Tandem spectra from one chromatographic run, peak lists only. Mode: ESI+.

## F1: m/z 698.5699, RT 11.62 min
76.004: 44
135.076: 41
156.022: 53
158.916: 45
163.068: 120
179.062: 54
181.045: 98
182.086: 55
191.064: 41
199.201: 44
205.102: 57
209.076: 115
217.100: 46
222.145: 46
235.056: 96
236.077: 49
239.156: 50
242.228: 62
253.066: 999
254.068: 96
255.063: 42
263.124: 47
280.064: 46
281.135: 41
282.139: 42
309.129: 202
309.300: 40
310.129: 49
327.140: 145
339.288: 48
696.472: 42

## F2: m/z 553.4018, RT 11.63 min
70.049: 116
122.089: 129
158.961: 175
167.061: 150
173.077: 120
174.076: 144
198.952: 144
227.032: 144
228.996: 129
263.197: 129
266.901: 138
282.282: 159
283.261: 193
286.002: 144
299.053: 135
310.168: 150
311.291: 110
313.177: 999
314.112: 159
315.183: 242
327.196: 147
333.362: 110
355.062: 159
356.057: 129
371.098: 129
436.274: 110
451.138: 107
495.336: 178
510.384: 159
514.410: 135
531.315: 172
534.571: 116
550.535: 129
550.622: 830
551.469: 150
551.626: 429

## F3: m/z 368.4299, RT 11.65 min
135.000: 960
139.992: 999
141.087: 783
142.936: 646
156.985: 803
225.162: 979
259.026: 920
267.161: 685
268.167: 822
268.252: 960
269.162: 392
306.981: 960
310.341: 411
324.321: 588
324.357: 881
325.149: 176
351.168: 901
366.182: 353

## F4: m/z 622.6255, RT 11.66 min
109.093: 203
123.072: 236
158.981: 198
174.991: 220
192.183: 220
269.243: 209
283.260: 241
311.293: 999
313.172: 198
313.292: 192
338.341: 263
339.075: 252
339.328: 203
340.344: 247
356.242: 192
357.219: 285
375.191: 176
393.250: 252
445.292: 247
455.157: 214
496.826: 395
518.322: 252
538.355: 209
553.378: 192
554.408: 280
570.321: 230
579.332: 236
618.843: 187
619.482: 285
620.289: 220
620.369: 274
620.403: 521
620.497: 346
620.592: 187
620.978: 280
621.077: 258

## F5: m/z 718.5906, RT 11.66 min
99.011: 78
115.071: 100
115.103: 94
129.090: 114
133.079: 100
145.112: 80
157.095: 130
160.119: 94
161.108: 87
173.099: 109
174.092: 114
180.059: 118
184.068: 999
184.108: 100
185.072: 186
186.073: 83
202.110: 127
245.166: 105
248.235: 94
266.138: 81
315.178: 114
335.181: 110
358.837: 80
378.285: 80
411.249: 103
452.369: 83
473.254: 81
475.252: 100
551.349: 132
554.413: 96
607.392: 83
651.893: 76
677.296: 83
701.507: 81
716.523: 101
716.957: 92

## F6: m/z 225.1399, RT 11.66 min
98.952: 537
100.953: 537
114.951: 434
115.956: 273
129.061: 415
138.118: 132
138.956: 405
143.065: 547
150.117: 302
154.062: 386
155.970: 349
169.081: 94
170.076: 405
171.097: 349
180.161: 537
183.087: 867
184.105: 547
185.101: 396
193.071: 377
195.095: 462
196.106: 744
197.102: 999
198.111: 415
199.112: 603
208.105: 509
209.109: 556
210.114: 773
211.106: 434
212.122: 160
222.118: 528

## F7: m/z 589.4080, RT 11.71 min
141.122: 794
145.120: 720
147.042: 661
152.108: 573
159.136: 838
220.168: 529
232.120: 514
255.223: 999
300.290: 735
309.083: 661
354.336: 794
367.195: 411
371.182: 691
375.229: 735
417.188: 323
437.450: 543
439.158: 676
459.313: 441
477.272: 382
477.318: 720
478.271: 735
479.276: 397
481.216: 426
485.507: 852
522.669: 382
533.333: 588
533.385: 294
564.331: 558
564.364: 543
586.339: 558
587.336: 382
587.380: 588
587.429: 794
587.857: 485

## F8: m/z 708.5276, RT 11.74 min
89.055: 347
115.956: 260
123.110: 370
146.996: 254
159.051: 283
166.083: 289
174.126: 335
184.076: 254
200.160: 254
229.045: 375
244.161: 364
247.239: 347
255.166: 300
297.278: 318
340.282: 266
370.363: 318
385.247: 300
446.986: 271
453.220: 277
519.496: 271
538.314: 271
551.327: 421
562.533: 300
564.542: 283
605.925: 445
607.396: 999
608.397: 283
610.635: 277
619.413: 300
663.449: 502
665.453: 312
687.440: 514
704.507: 843
705.407: 306
705.514: 549
706.530: 456

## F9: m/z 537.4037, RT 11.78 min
109.097: 336
111.108: 327
135.106: 386
136.965: 235
160.092: 394
223.092: 428
254.274: 453
256.257: 764
265.269: 394
266.282: 411
267.295: 336
268.291: 353
270.260: 478
280.098: 252
282.280: 453
283.256: 344
284.292: 756
302.176: 252
302.304: 436
343.003: 344
344.209: 353
344.970: 453
369.223: 361
378.777: 319
469.087: 571
474.355: 319
484.207: 319
505.525: 336
520.249: 361
522.522: 999
523.526: 428
534.214: 361
534.306: 243
535.286: 311
535.341: 302
535.433: 260

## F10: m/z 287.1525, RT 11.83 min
121.021: 581
122.091: 601
123.116: 632
139.980: 459
171.021: 347
175.083: 550
198.054: 510
206.975: 398
214.117: 449
228.139: 560
230.105: 398
232.111: 601
233.884: 112
259.125: 560
270.134: 398
270.282: 143
274.135: 520
285.090: 530
285.134: 428
287.156: 999

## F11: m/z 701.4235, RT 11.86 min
131.103: 147
184.069: 174
189.144: 174
207.064: 133
207.218: 174
220.082: 206
221.072: 171
253.064: 256
258.100: 130
264.280: 162
265.242: 239
271.841: 171
279.259: 124
280.276: 133
312.886: 130
339.285: 268
340.289: 124
360.708: 133
364.246: 144
365.253: 153
450.989: 133
463.462: 156
483.373: 124
511.809: 133
537.255: 127
563.535: 133
565.327: 127
640.930: 144
662.157: 144
677.552: 136
685.431: 999
685.832: 224
686.438: 489
687.626: 133
699.493: 133
699.646: 156

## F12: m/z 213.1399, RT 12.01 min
94.073: 281
102.037: 214
105.062: 219
111.028: 236
128.059: 245
131.064: 214
136.939: 303
138.960: 183
140.037: 232
143.076: 214
144.075: 303
154.055: 174
155.047: 178
158.092: 227
159.096: 268
168.073: 428
169.079: 219
170.079: 263
179.062: 210
182.086: 232
183.087: 999
184.109: 245
185.094: 441
186.084: 455
187.092: 183
195.083: 192
196.094: 459
197.113: 214
198.114: 424
199.100: 178
199.123: 214
200.005: 272
200.125: 227
209.099: 232
211.119: 268
213.141: 330

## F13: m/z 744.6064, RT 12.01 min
73.923: 71
146.977: 51
157.100: 70
161.851: 54
172.983: 54
184.068: 999
184.980: 55
185.073: 104
195.796: 72
204.160: 53
207.150: 64
297.281: 56
322.321: 52
324.288: 51
326.273: 57
339.279: 47
340.130: 70
354.714: 47
355.085: 63
364.261: 62
400.706: 57
531.323: 48
533.343: 56
538.529: 58
539.536: 53
570.368: 70
605.551: 54
606.552: 90
617.422: 55
657.604: 55
681.476: 51
683.474: 66
684.506: 49
691.341: 55
742.531: 68
742.581: 61

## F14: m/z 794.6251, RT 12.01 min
52.037: 92
103.067: 85
121.084: 86
122.041: 83
122.091: 103
133.078: 85
159.134: 125
184.067: 999
186.073: 86
205.199: 127
214.953: 79
283.266: 79
285.278: 110
326.330: 96
375.206: 118
390.312: 81
402.971: 94
407.308: 81
456.201: 79
475.802: 85
504.352: 83
586.531: 96
605.541: 149
605.590: 86
606.563: 94
607.580: 79
611.526: 118
656.573: 127
732.505: 86
733.597: 103
735.531: 199
736.541: 123
737.539: 103
739.715: 86
771.432: 85
791.591: 147

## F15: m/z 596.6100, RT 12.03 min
103.034: 185
111.112: 138
127.140: 114
133.081: 171
144.993: 209
161.080: 117
191.103: 185
237.099: 141
257.146: 132
264.265: 132
283.261: 153
297.271: 153
309.328: 135
311.290: 476
312.323: 999
312.362: 138
313.320: 209
327.222: 141
329.215: 141
333.194: 147
338.335: 117
339.349: 111
340.354: 123
341.353: 132
358.362: 150
371.159: 123
385.328: 120
482.351: 108
484.118: 129
526.277: 108
579.249: 129
579.470: 114
593.301: 156
593.374: 84
594.518: 162
594.620: 144

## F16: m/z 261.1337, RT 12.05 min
114.057: 552
124.078: 731
134.977: 686
143.079: 999
168.988: 671
171.094: 507
178.074: 701
187.117: 537
189.076: 611
189.133: 924
191.084: 999
198.966: 910
199.056: 477
218.072: 552
231.097: 686
235.119: 671
244.083: 686
244.108: 641
245.129: 939
245.166: 924
246.107: 373
247.030: 418
247.130: 418
249.123: 656
259.132: 671

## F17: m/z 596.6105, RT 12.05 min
133.083: 196
134.081: 88
151.148: 228
158.084: 248
235.122: 140
252.267: 128
265.162: 160
268.285: 160
283.270: 256
286.302: 132
311.294: 484
312.325: 999
313.326: 544
330.344: 436
338.347: 148
340.358: 204
415.132: 208
423.835: 116
429.235: 184
432.199: 132
472.800: 164
515.399: 100
539.270: 192
543.464: 124
550.560: 140
559.432: 96
578.318: 176
578.595: 168
593.516: 136
594.398: 132

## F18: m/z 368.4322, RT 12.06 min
107.052: 915
151.104: 699
162.995: 899
164.923: 400
212.897: 233
267.161: 999
277.136: 533
324.329: 549
325.340: 766
326.108: 599

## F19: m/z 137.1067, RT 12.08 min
90.928: 168
106.057: 164
107.064: 156
110.049: 137
118.061: 211
120.074: 745
121.019: 148
121.081: 999
121.102: 51
122.085: 211

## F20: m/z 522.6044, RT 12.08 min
133.081: 147
151.094: 255
163.028: 162
177.095: 299
191.032: 142
216.023: 206
225.073: 235
309.280: 215
319.151: 162
319.215: 264
335.148: 181
341.229: 186
357.144: 294
379.187: 230
398.865: 220
406.250: 240
429.140: 44
461.337: 186
483.052: 215
491.215: 215
519.006: 49
519.056: 93
519.868: 108
520.403: 240
522.598: 999

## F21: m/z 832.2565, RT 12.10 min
117.083: 121
146.143: 190
167.048: 124
184.067: 250
197.112: 142
207.027: 161
221.076: 140
225.040: 127
237.161: 166
239.091: 221
247.029: 124
283.043: 127
284.728: 132
299.057: 366
315.666: 132
323.043: 134
333.020: 124
341.003: 127
355.066: 999
356.070: 166
358.067: 140
359.028: 150
361.257: 132
362.029: 129
370.137: 129
371.096: 206
373.072: 227
393.226: 134
415.066: 161
429.086: 298
431.094: 185
578.129: 192
690.599: 124
693.630: 140
766.580: 132
830.644: 269

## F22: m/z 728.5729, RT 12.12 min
95.079: 115
122.091: 131
123.107: 111
135.094: 97
135.110: 224
137.127: 97
164.003: 103
166.162: 95
184.070: 249
203.095: 107
204.148: 95
205.105: 113
229.134: 127
230.144: 119
260.154: 117
263.237: 95
264.232: 103
269.210: 105
294.976: 119
301.283: 91
306.266: 109
307.295: 121
307.329: 93
315.124: 117
323.296: 91
337.269: 653
338.271: 326
339.285: 999
340.289: 639
363.278: 95
392.288: 504
393.292: 158
394.286: 93
503.480: 105
589.562: 230
681.505: 111

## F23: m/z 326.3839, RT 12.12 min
99.082: 557
103.131: 82
109.091: 966
110.070: 197
122.089: 868
139.073: 639
182.193: 688
190.968: 868
191.089: 311
198.049: 851
217.106: 672
229.204: 884
232.860: 655
235.890: 835
239.202: 819
243.871: 491
255.054: 999
268.254: 786
271.047: 508
285.275: 753
296.160: 753
297.298: 672
324.134: 573
324.170: 639
324.223: 737

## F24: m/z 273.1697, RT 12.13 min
92.048: 573
124.067: 470
133.069: 970
133.969: 661
155.094: 808
159.096: 632
159.123: 808
160.101: 646
168.075: 852
171.091: 661
172.165: 705
195.133: 588
231.102: 661
241.169: 646
245.122: 294
257.111: 720
259.116: 970
260.125: 720
261.146: 661
262.137: 749
269.164: 411
271.121: 999
271.218: 543

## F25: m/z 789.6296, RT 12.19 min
48.913: 69
113.132: 72
122.087: 71
127.137: 101
129.980: 91
134.037: 86
157.037: 81
157.097: 89
184.068: 999
184.140: 86
203.157: 77
210.987: 95
222.221: 89
271.182: 74
283.259: 72
284.257: 74
329.973: 83
371.082: 85
373.204: 81
422.287: 89
448.335: 66
457.234: 97
491.389: 68
519.811: 77
541.881: 92
542.831: 69
626.596: 71
668.479: 78
731.494: 104
733.519: 107
737.481: 78
747.494: 75
748.027: 74
769.666: 78
770.602: 75
787.600: 72

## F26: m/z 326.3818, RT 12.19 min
103.034: 174
154.861: 134
160.071: 219
174.105: 196
179.099: 227
191.122: 210
191.168: 196
193.943: 241
238.882: 263
239.806: 152
251.902: 205
252.106: 152
260.044: 165
264.271: 227
268.261: 241
269.275: 192
296.290: 152
310.306: 232
324.202: 201
324.270: 201
324.320: 125
326.378: 999

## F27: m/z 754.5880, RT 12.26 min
119.085: 228
120.960: 237
145.099: 242
155.010: 242
164.003: 880
175.128: 228
184.068: 420
197.993: 246
208.130: 283
213.160: 228
225.105: 224
269.220: 237
308.297: 237
321.275: 265
334.318: 228
337.205: 233
337.270: 470
337.757: 301
338.280: 310
340.288: 233
359.029: 287
362.278: 242
364.288: 233
365.314: 260
398.403: 251
403.255: 283
443.236: 233
535.335: 237
603.404: 255
613.553: 255
614.558: 406
666.563: 265
694.525: 224
709.509: 342
711.377: 224
752.559: 999

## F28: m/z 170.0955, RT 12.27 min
102.873: 51
115.049: 206
116.054: 489
118.140: 314
127.045: 185
128.052: 185
129.063: 350
130.059: 216
131.064: 211
139.982: 309
142.057: 293
154.062: 139
155.055: 953
156.074: 613
157.083: 999
158.126: 113
168.078: 196

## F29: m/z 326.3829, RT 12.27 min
99.082: 760
103.911: 999
107.957: 730
115.102: 75
121.093: 910
151.157: 865
186.220: 805
215.879: 715
222.860: 477
237.099: 89
237.139: 805
280.137: 760
291.186: 656
312.144: 432
313.150: 730
324.224: 775
324.260: 537
324.708: 462

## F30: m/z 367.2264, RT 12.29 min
96.927: 306
100.029: 291
103.036: 470
129.982: 313
133.094: 365
151.049: 328
159.201: 395
168.194: 306
172.050: 343
174.998: 395
192.168: 328
217.117: 306
217.164: 261
226.106: 395
265.093: 320
267.167: 656
321.214: 276
324.318: 999
325.328: 298
337.172: 253
340.189: 328
342.225: 291
350.347: 75
351.148: 358

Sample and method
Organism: Homo sapiens
Instrument: maXis
Preparation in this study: Sputum extracted sequentially with ethyl acetate then methanol, dried, redissolved in methanol; Bruker maXis qTOF, water/acetonitrile gradient with 0.1% formic acid, positive mode data-dependent MS/MS.
Sample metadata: clinical group: cystic fibrosis; extract: ethyl acetate then methanol; material: sputum
Dataset: Old Sputum Longitudinal
MassIVE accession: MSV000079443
